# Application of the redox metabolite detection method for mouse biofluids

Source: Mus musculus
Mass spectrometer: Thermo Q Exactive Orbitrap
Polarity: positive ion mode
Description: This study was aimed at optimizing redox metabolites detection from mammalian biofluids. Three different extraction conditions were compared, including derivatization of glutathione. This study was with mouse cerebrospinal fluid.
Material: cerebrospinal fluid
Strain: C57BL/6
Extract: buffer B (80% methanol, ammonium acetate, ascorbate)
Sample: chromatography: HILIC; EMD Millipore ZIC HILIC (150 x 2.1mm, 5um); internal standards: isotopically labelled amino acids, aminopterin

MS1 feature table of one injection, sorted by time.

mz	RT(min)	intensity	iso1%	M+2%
125.107	2.78	3.8e4	-	-
907.847	2.78	3.6e4	-	-
797.739	2.78	3.5e4	-	-
792.705	2.78	3.1e4	-	-
510.310	2.78	3.1e4	-	-
846.751	2.78	3.0e4	-	-
178.035	2.78	2.7e4	-	-
127.055	2.81	5.8e4	-	-
229.118	2.81	5.6e4	-	-
162.099	2.81	3.4e4	-	-
103.131	2.81	3.4e4	-	-
309.217	2.81	3.1e4	-	-
132.102	2.81	3.0e4	-	-
251.046	2.81	2.9e4	-	-
107.070	2.83	4.0e4	-	-
206.987	2.83	3.9e4	-	-
834.751	2.83	3.6e4	-	-
463.146	2.83	3.5e4	-	-
229.235	2.83	3.5e4	-	-
174.992	2.83	3.1e4	-	-
128.047	2.86	7.9e4	-	-
251.123	2.86	7.0e4	-	-
257.076	2.86	5.9e4	-	-
279.118	2.86	4.6e4	-	-
283.101	2.86	3.9e4	-	-
236.113	2.86	3.8e4	-	-
123.117	2.86	3.4e4	-	-
370.134	2.86	3.1e4	-	-
142.050	2.86	3.0e4	-	-
444.308	2.86	2.7e4	-	-
267.206	2.88	6.6e4	-	-
183.113	2.88	5.2e4	-	-
296.097	2.88	3.9e4	-	-
837.770	2.88	3.3e4	-	-
865.800	2.88	3.0e4	-	-
311.115	2.91	6.5e4	-	-
174.076	2.91	6.4e4	-	-
229.998	2.91	5.8e4	-	-
133.086	2.91	4.9e4	-	-
227.055	2.91	4.6e4	-	-
116.016	2.91	4.4e4	-	-
250.092	2.91	3.9e4	-	-
355.284	2.91	3.3e4	-	-
314.180	2.91	3.1e4	-	-
752.513	2.91	2.9e4	-	-
289.102	2.91	2.6e4	-	-
130.086	2.93	6.2e4	-	-
157.097	2.93	5.1e4	-	-
258.070	2.93	4.8e4	-	-
156.065	2.93	4.5e4	-	-
152.071	2.93	2.9e4	-	-
220.182	2.93	2.8e4	-	-
206.139	2.96	3.6e4	-	-
186.185	2.96	3.2e4	-	-
206.066	2.98	6.5e4	-	-
312.092	3.01	3.8e4	-	-
334.337	3.01	2.8e4	-	-
200.055	3.01	2.8e4	-	-
236.014	3.03	6.9e4	-	-
471.104	3.03	5.9e4	-	-
378.357	3.03	3.8e4	-	-
322.258	3.03	3.5e4	-	-
654.565	3.03	3.5e4	-	-
621.438	3.03	3.3e4	-	-
203.102	3.03	3.2e4	-	-
242.284	3.03	3.0e4	-	-
393.287	3.03	2.9e4	-	-
339.139	3.06	5.0e4	-	-
111.055	3.06	4.3e4	-	-
151.012	3.06	3.0e4	-	-
118.086	3.06	3.0e4	-	-
294.081	3.06	2.7e4	-	-
890.813	3.06	2.5e4	-	-
134.081	3.08	3.9e4	-	-
766.689	3.08	3.5e4	-	-
204.050	3.08	3.4e4	-	-
105.954	3.08	3.3e4	-	-
370.431	3.08	3.1e4	-	-
202.107	3.08	2.7e4	-	-
230.916	3.08	2.5e4	-	-
131.085	3.08	2.1e4	-	-
235.913	3.11	6.2e4	-	-
360.977	3.11	4.8e4	-	-
115.050	3.11	3.6e4	-	-
322.113	3.11	2.9e4	-	-
256.175	3.11	2.8e4	-	-
122.096	3.11	2.3e4	-	-
287.087	3.11	2.2e4	-	-
233.914	3.13	6.8e4	-	-
259.092	3.13	6.0e4	-	-
103.955	3.13	6.0e4	-	-
264.155	3.13	5.2e4	-	-
358.201	3.13	3.3e4	-	-
121.966	3.13	3.3e4	-	-
473.102	3.13	3.3e4	-	-
496.420	3.13	2.6e4	-	-
170.117	3.16	7.6e4	-	-
79.021	3.16	5.6e4	-	-
264.107	3.16	4.8e4	-	-
222.061	3.16	3.6e4	-	-
168.138	3.16	3.1e4	-	-
682.596	3.16	2.8e4	-	-
211.169	3.16	2.6e4	-	-
685.201	3.16	2.4e4	-	-
180.077	3.18	7.0e4	-	-
188.092	3.18	5.3e4	-	-
260.998	3.18	5.2e4	-	-
202.071	3.18	4.1e4	-	-
188.128	3.18	3.7e4	-	-
253.179	3.18	3.5e4	-	-
349.123	3.18	3.3e4	-	-
217.107	3.18	3.0e4	-	-
198.076	3.18	2.9e4	-	-
285.200	3.18	2.7e4	-	-
444.308	3.18	2.6e4	-	-
177.055	3.18	2.4e4	-	-
267.089	3.21	4.0e4	-	-
199.083	3.21	3.2e4	-	-
175.048	3.21	2.5e4	-	-
245.113	3.23	6.0e4	-	-
253.128	3.23	3.1e4	-	-
285.071	3.23	2.8e4	-	-
134.045	3.26	3.6e4	-	-
601.100	3.26	3.2e4	-	-
226.097	3.26	2.2e4	-	-
136.039	3.28	5.3e4	-	-
454.155	3.28	4.9e4	-	-
284.331	3.28	4.2e4	-	-
612.181	3.28	3.7e4	-	-
265.191	3.28	3.5e4	-	-
265.103	3.28	3.5e4	-	-
279.206	3.28	3.3e4	-	-
125.107	3.28	3.0e4	-	-
186.952	3.28	2.8e4	-	-
422.383	3.28	2.6e4	-	-
220.045	3.31	6.4e4	-	-
268.175	3.31	5.7e4	-	-
103.047	3.31	5.5e4	-	-
107.070	3.31	3.3e4	-	-
233.003	3.31	3.0e4	-	-
178.035	3.31	2.9e4	-	-
97.040	3.31	2.9e4	-	-
251.175	3.31	2.8e4	-	-
354.123	3.31	2.6e4	-	-
193.122	3.31	2.5e4	-	-
139.988	3.31	2.4e4	-	-
188.019	3.33	7.0e4	-	-
246.170	3.33	3.0e4	-	-
451.007	3.36	6.2e4	-	-
258.980	3.36	5.6e4	-	-
189.087	3.36	4.4e4	-	-
267.050	3.36	4.3e4	-	-
248.113	3.36	3.5e4	-	-
164.067	3.36	3.4e4	-	-
236.059	3.36	2.7e4	-	-
278.269	3.36	2.7e4	-	-
360.128	3.38	6.7e4	-	-
216.086	3.38	4.7e4	-	-
448.350	3.38	2.7e4	-	-
795.724	3.38	2.4e4	-	-
685.614	3.38	2.2e4	-	-
199.108	3.41	4.6e4	-	-
665.464	3.41	3.4e4	-	-
384.149	3.41	3.4e4	-	-
621.438	3.41	3.1e4	-	-
654.565	3.41	3.0e4	-	-
135.080	3.41	2.9e4	-	-
90.091	3.41	2.5e4	-	-
141.051	3.43	2.6e4	-	-
416.110	3.43	2.4e4	-	-
252.159	3.43	2.3e4	-	-
116.071	3.46	4.2e4	-	-
143.107	3.46	2.9e4	-	-
287.221	3.46	2.9e4	-	-
901.802	3.48	4.4e4	-	-
173.056	3.48	3.4e4	-	-
220.182	3.48	2.8e4	-	-
155.045	3.51	7.6e4	-	-
392.118	3.51	6.3e4	-	-
214.071	3.51	5.8e4	-	-
206.102	3.51	3.9e4	-	-
493.349	3.51	3.2e4	-	-
290.086	3.53	4.6e4	-	-
353.062	3.53	3.4e4	-	-
364.087	3.53	3.0e4	-	-
292.102	3.53	2.7e4	-	-
682.596	3.53	2.5e4	-	-
331.080	3.56	7.0e4	-	-
271.064	3.56	6.8e4	-	-
126.066	3.56	4.0e4	-	-
347.060	3.56	3.3e4	-	-
512.195	3.56	2.8e4	-	-
376.974	3.56	2.8e4	-	-
410.185	3.56	2.6e4	-	-
276.019	3.59	5.2e4	-	-
429.102	3.59	4.9e4	-	-
291.088	3.59	4.6e4	-	-
381.191	3.59	4.4e4	-	-
173.154	3.59	2.9e4	-	-
139.087	3.61	6.3e4	-	-
